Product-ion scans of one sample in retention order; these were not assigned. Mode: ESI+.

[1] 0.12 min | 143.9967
strong (>30%): 84.9598 120.0236 122.0193
medium (5-30%): 97.0076 102.9483 102.9702 121.9665
weak (<5%): 60.9868 62.9295 63.0428 71.9520 78.9973 83.9300 84.9378 102.0131 104.0084 116.9656 119.9510 120.9650 120.9806 126.9551

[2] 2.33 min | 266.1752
strong (>30%): 266.1747
medium (5-30%): 204.1392

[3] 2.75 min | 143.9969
strong (>30%): 84.9598 120.0236 121.9661 122.0191
medium (5-30%): 62.9294 78.9974 86.0964 97.0075 102.0130 102.9701 120.9807
weak (<5%): 53.9724 60.9580 60.9868 79.0181 88.0231 98.0604 103.9557 121.0269 128.0624

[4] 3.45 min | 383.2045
strong (>30%): 226.0459 383.2039
medium (5-30%): 78.9334 309.0979

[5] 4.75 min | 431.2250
strong (>30%): 431.2247
weak (<5%): 76.0860 124.0005 134.0265 135.1175 161.1319 269.1751 413.2639

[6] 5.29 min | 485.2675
strong (>30%): 162.1123
medium (5-30%): 55.9128 57.0522

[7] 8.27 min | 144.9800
strong (>30%): 121.9662
medium (5-30%): 62.9295 103.9556
weak (<5%): 120.9648 144.9823

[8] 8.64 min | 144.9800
strong (>30%): 121.9662
medium (5-30%): 62.9295 103.9556
weak (<5%): 120.9650 144.9824

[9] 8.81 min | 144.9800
strong (>30%): 121.9661
medium (5-30%): 62.9295 103.9555
weak (<5%): 120.9645 144.9822

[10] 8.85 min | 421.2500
strong (>30%): 357.2082
medium (5-30%): 82.0640 335.1665 337.1830 339.2005 355.1961 358.2114 375.2194 384.0942
weak (<5%): 52.0572

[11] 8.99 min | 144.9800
strong (>30%): 121.9661
medium (5-30%): 62.9295 103.9555 144.9823
weak (<5%): 120.9649

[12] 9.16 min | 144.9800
strong (>30%): 121.9662
medium (5-30%): 62.9295 103.9556
weak (<5%): 120.9650 144.9824

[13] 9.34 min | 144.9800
strong (>30%): 121.9662
medium (5-30%): 62.9295 103.9555
weak (<5%): 120.9649 144.9821

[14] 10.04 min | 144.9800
strong (>30%): 121.9662
medium (5-30%): 62.9295 103.9557
weak (<5%): 144.9822

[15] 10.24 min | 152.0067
strong (>30%): 88.0043 97.0095
medium (5-30%): 109.0758 111.0201

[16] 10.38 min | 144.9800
strong (>30%): 121.9661
medium (5-30%): 62.9294 103.9556
weak (<5%): 144.9825

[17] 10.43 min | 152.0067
strong (>30%): 88.0044 97.0095
medium (5-30%): 63.9177 100.0137 111.0201 111.0558 112.0180 115.9639

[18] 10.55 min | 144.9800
strong (>30%): 121.9661
medium (5-30%): 62.9294 103.9556 144.9819

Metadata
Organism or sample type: Rattus
Mass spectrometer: Q Exactive
Study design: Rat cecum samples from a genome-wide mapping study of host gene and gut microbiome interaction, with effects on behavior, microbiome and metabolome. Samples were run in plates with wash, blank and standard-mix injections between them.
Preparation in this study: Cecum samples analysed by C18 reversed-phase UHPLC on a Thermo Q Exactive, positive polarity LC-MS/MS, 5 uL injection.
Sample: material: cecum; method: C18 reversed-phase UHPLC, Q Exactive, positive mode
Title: SEED - Rat Cecum
